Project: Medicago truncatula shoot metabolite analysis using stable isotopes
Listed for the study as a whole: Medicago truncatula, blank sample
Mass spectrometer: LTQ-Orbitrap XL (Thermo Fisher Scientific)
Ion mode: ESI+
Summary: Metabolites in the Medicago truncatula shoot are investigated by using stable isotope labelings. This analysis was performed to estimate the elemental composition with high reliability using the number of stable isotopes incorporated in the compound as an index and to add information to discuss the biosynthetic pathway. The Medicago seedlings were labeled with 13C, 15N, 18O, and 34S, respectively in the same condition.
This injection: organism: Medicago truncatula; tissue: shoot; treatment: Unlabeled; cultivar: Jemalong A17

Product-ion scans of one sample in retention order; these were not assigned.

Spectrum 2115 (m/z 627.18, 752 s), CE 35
       mz    height
   369.17        89
   480.33         5
   498.23       100
   609.28        19

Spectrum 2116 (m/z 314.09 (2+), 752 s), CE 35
       mz    height
   130.03        81
   131.13         5
   240.72        14
   249.72        66
   273.67         4
   276.75        17
   282.78        33
   296.38         4
   297.17         5
   305.70        74
   369.17       100
   370.15        13
   409.17         7
   423.19         5
   498.18        67
   499.13        11
   538.15         9
   552.25         7

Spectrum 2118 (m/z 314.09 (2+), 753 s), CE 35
       mz    height
   130.06        87
   240.73        17
   249.76        63
   250.75         8
   273.77         6
   276.65        15
   282.78        28
   295.18         6
   296.05        21
   297.11        10
   305.69        79
   306.71         7
   369.22       100
   370.17        17
   371.28        11
   409.20         7
   423.21         4
   498.12        63
   499.13        13
   500.26         7
   538.14         6

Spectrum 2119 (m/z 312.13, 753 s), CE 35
       mz    height
   133.02         8
   150.07        15
   163.01         6
   294.10        11
   294.88       100

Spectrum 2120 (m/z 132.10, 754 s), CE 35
       mz    height
    86.05        17
    87.02       100

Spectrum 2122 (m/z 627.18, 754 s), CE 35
       mz    height
   369.17        90
   480.31         6
   498.20       100
   609.24        20

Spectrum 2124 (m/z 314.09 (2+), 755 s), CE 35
       mz    height
   130.01        86
   131.08         6
   240.64        12
   249.78        57
   273.89         6
   276.71        14
   282.71        32
   295.33         6
   296.09        13
   297.09         8
   305.63        63
   306.34        18
   369.16       100
   370.20        16
   371.28         9
   409.10         7
   498.19        58
   499.22        10
   500.20         6
   538.20         8
   552.31         4

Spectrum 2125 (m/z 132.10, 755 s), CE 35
       mz    height
    86.04        19
    87.05       100

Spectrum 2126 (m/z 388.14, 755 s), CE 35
       mz    height
   122.05         6
   302.22         5
   344.23       100

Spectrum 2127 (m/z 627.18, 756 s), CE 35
       mz    height
   369.16        90
   480.22         5
   498.23       100
   609.24        21

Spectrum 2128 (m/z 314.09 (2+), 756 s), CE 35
       mz    height
   130.01        88
   240.74        13
   249.75        58
   269.47         4
   273.84         7
   276.55        10
   282.64        26
   283.28         9
   296.20         5
   297.09         5
   305.71        67
   369.18       100
   370.21        15
   409.17         8
   423.21         5
   498.25        67
   499.25        11
   538.27         6

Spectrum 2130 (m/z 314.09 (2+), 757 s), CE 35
       mz    height
   130.04        83
   240.75        22
   249.64        51
   250.41        16
   273.54         7
   276.75        12
   282.76        33
   295.19         5
   296.08        11
   297.10        10
   305.27        25
   305.87        54
   306.82         6
   369.16       100
   370.22        13
   371.27        10
   409.13         6
   423.32         6
   498.16        64
   499.21        13
   500.24         6
   538.30         6

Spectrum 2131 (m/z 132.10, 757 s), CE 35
       mz    height
    86.04        18
    87.01       100

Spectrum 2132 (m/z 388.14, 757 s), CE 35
       mz    height
   122.13         7
   302.31         5
   344.27       100

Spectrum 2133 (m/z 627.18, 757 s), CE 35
       mz    height
   369.15        85
   480.23         7
   498.18       100
   609.30        20

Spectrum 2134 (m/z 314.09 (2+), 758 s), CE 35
       mz    height
   130.05        84
   240.74        14
   249.76        59
   273.82        10
   276.76        13
   282.78        29
   296.17         8
   297.01         7
   305.74        74
   369.22       100
   370.29        14
   409.15         7
   498.22        61
   499.19        13
   538.24         8
   552.22         7

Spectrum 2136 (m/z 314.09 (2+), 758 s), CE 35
       mz    height
   130.10        85
   131.04         5
   240.71        13
   249.76        55
   250.78         5
   273.68         9
   276.57        11
   282.74        33
   295.15         6
   296.09        15
   297.05        15
   305.58        53
   306.44        16
   369.21       100
   370.21        14
   371.24         7
   409.19         5
   423.18         5
   498.22        51
   499.25        11
   538.27         5
   552.22         5

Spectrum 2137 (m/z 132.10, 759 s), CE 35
       mz    height
    86.10        19
    87.03       100

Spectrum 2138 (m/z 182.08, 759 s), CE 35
       mz    height
   136.10        25
   165.07       100

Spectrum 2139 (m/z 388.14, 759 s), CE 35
       mz    height
   122.08         7
   302.25         4
   344.25       100

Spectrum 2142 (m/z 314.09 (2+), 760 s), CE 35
       mz    height
   130.06        84
   231.07         5
   240.73        16
   249.75        55
   273.86         8
   276.79        17
   282.75        34
   296.11         9
   296.94         9
   305.13        10
   305.84        62
   306.75         6
   369.23       100
   370.26        19
   371.19        10
   409.29         5
   423.20         6
   498.16        61
   499.19        11
   500.30         7
   538.17         7
   552.24         5

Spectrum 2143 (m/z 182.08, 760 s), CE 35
       mz    height
   136.10        25
   165.08       100

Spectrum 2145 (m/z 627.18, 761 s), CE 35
       mz    height
   369.20        88
   480.31         5
   498.17       100
   609.22        19

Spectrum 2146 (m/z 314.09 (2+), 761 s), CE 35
       mz    height
   130.04        83
   240.70        18
   249.78        63
   273.88         7
   276.77        11
   282.63        24
   283.27         6
   305.61        64
   306.33        12
   369.22       100
   370.20        14
   409.34         7
   423.22         5
   498.24        71
   499.19        11
   538.20         9
   552.19         6

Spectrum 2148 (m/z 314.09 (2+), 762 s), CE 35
       mz    height
   130.03        84
   131.07         6
   240.74        13
   249.76        55
   250.74         5
   273.74         7
   276.76        17
   282.59        22
   283.44        11
   297.08         6
   305.58        59
   306.38        16
   369.16       100
   370.16        17
   371.26        10
   409.13         6
   480.27         4
   498.16        55
   499.15        12
   500.17         6
   538.22         7
   552.26         6

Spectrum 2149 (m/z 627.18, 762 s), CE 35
       mz    height
   369.25        89
   480.28         5
   498.20       100
   609.35        21

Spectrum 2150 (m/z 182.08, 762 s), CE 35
       mz    height
   136.04        27
   165.06       100

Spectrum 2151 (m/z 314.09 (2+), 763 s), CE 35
       mz    height
   130.02        86
   231.18         5
   240.62        11
   249.59        50
   250.21        13
   273.52         5
   276.71        18
   282.79        32
   305.71        69
   369.17       100
   370.22        14
   409.18         7
   423.26         5
   498.23        64
   499.23        10
   538.21         8
   552.28         5

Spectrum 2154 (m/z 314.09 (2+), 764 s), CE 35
       mz    height
   130.04        89
   131.10         4
   240.70        15
   249.73        63
   250.72         5
   273.90         8
   276.73        17
   282.59        24
   283.32        12
   297.07         6
   305.59        56
   306.38        18
   369.24       100
   370.24        13
   371.32         9
   409.25         5
   498.17        61
   499.17         8
   500.14         6
   538.22        11
   552.30         5

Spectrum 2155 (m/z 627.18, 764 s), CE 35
       mz    height
   369.28        91
   480.35         5
   498.23       100
   609.35        19

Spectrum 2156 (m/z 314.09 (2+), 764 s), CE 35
       mz    height
   130.03        79
   240.80        14
   249.70        64
   273.75         7
   276.81        14
   282.75        32
   305.57        64
   306.22        11
   369.19       100
   370.17        14
   409.27         6
   423.25         5
   498.25        63
   499.21        15
   538.28         9
   552.25         5

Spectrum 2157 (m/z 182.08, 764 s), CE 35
       mz    height
   136.04        26
   164.98       100

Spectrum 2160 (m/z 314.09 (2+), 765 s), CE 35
       mz    height
   130.01        90
   131.07         5
   231.10         5
   240.74        16
   249.78        54
   250.67         6
   269.49         4
   273.76         9
   276.75        14
   282.74        28
   296.23         5
   305.69        70
   369.15       100
   370.14        13
   371.21         9
   409.31         8
   423.22         8
   498.19        61
   499.19        11
   500.21         7
   538.26         7
   552.19         6

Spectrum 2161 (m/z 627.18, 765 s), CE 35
       mz    height
   369.23        88
   480.17         6
   498.19       100
   609.25        20

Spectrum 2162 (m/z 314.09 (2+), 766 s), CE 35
       mz    height
   130.02        80
   131.06         4
   240.70        14
   249.75        52
   273.78         6
   276.58        10
   277.21         5
   282.76        34
   305.55        56
   306.28        12
   369.17       100
   370.24        12
   409.22         7
   423.30         4
   498.17        62
   499.31         9
   538.27         8
   552.35         4

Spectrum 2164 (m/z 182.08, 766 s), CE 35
       mz    height
   136.02        25
   165.01       100

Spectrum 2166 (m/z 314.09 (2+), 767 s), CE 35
       mz    height
   129.99        83
   151.02         6
   240.76        17
   249.74        69
   250.68         5
   269.50         5
   273.57         6
   276.75        14
   282.75        29
   295.24         5
   296.16         8
   297.01         9
   305.59        49
   306.39        16
   369.16       100
   370.22        16
   371.15        11
   409.14         6
   498.21        60
   499.22        13
   500.29         6
   538.32         6

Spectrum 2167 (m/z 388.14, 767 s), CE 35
       mz    height
   122.05         6
   302.26         5
   344.22       100

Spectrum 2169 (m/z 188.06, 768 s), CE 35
       mz    height
   170.08       100

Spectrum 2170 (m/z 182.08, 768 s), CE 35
       mz    height
   136.05        26
   165.01       100

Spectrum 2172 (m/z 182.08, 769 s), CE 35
       mz    height
   136.03        26
   158.18         6
   165.06       100
   166.04         8

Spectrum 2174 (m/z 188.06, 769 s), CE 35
       mz    height
   170.07       100

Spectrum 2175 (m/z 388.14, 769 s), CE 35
       mz    height
   122.04         6
   302.23         5
   344.21       100

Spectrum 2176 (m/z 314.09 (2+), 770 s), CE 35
       mz    height
   130.04        74
   136.14        17
   152.21         5
   240.59        14
   249.67        54
   273.75         6
   276.70        11
   282.64        31
   286.07         4
   296.09        29
   297.05         7
   304.60         5
   305.57        55
   306.30         4
   369.24       100
   370.35         5
   409.22         8
   498.27        65
   538.28         8
   552.29         6

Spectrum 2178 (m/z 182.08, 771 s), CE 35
       mz    height
   136.02        27
   165.05       100
   166.03         8

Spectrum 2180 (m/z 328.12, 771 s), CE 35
       mz    height
   166.17         6
   275.24         7
   293.04        43
   310.88       100

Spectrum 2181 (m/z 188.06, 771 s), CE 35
       mz    height
   170.05       100

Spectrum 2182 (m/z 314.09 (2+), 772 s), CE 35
       mz    height
   130.10        81
   136.04        35
   240.63        13
   249.65        60
   268.17         7
   272.71         7
   273.51        10
   276.58        10
   282.62        26
   286.07         9
   295.64        12
   296.29        51
   297.19        10
   305.00        25
   305.64        60
   369.17       100
   370.25         8
   409.24        10
   498.22        67
   499.14         7
   538.21         8
   552.20         8

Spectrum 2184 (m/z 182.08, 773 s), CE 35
       mz    height
   136.08        28
   165.04       100
   166.11         9

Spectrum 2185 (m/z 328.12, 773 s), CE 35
       mz    height
   166.10        10
   275.15         6
   293.02        41
   310.88       100

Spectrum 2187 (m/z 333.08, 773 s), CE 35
       mz    height
   247.15         5
   271.18         5
   289.17       100

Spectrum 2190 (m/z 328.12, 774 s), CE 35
       mz    height
   166.17        12
   275.08         6
   292.99        36
   310.88       100

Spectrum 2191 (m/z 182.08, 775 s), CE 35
       mz    height
   136.05        26
   165.06       100

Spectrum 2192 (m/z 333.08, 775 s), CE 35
       mz    height
   247.10         5
   271.18         6
   289.15       100

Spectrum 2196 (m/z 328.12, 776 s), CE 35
       mz    height
   166.15        25
   248.98         6
   275.18         6
   293.01        37
   310.91       100

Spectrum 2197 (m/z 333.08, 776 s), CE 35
       mz    height
   247.16         5
   271.24         6
   289.16       100

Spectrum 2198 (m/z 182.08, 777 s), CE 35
       mz    height
   136.08        26
   165.05       100

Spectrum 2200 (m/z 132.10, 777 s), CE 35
       mz    height
    86.04        17
    86.98       100

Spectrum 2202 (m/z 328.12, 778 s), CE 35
       mz    height
   166.06        44
   249.11         6
   275.11         5
   292.98        39
   310.89       100

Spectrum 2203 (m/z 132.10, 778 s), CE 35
       mz    height
    86.10        19
    87.05       100

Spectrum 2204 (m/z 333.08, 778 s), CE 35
       mz    height
   247.17         6
   271.11         5
   289.13       100

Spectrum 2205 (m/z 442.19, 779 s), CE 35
       mz    height
   132.16       100
   275.16        15
   293.01        19
   310.95        13
   424.09         4

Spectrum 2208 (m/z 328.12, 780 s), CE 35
       mz    height
   166.06        80
   167.09         4
   249.11         4
   275.17         5
   293.01        40
   310.91       100
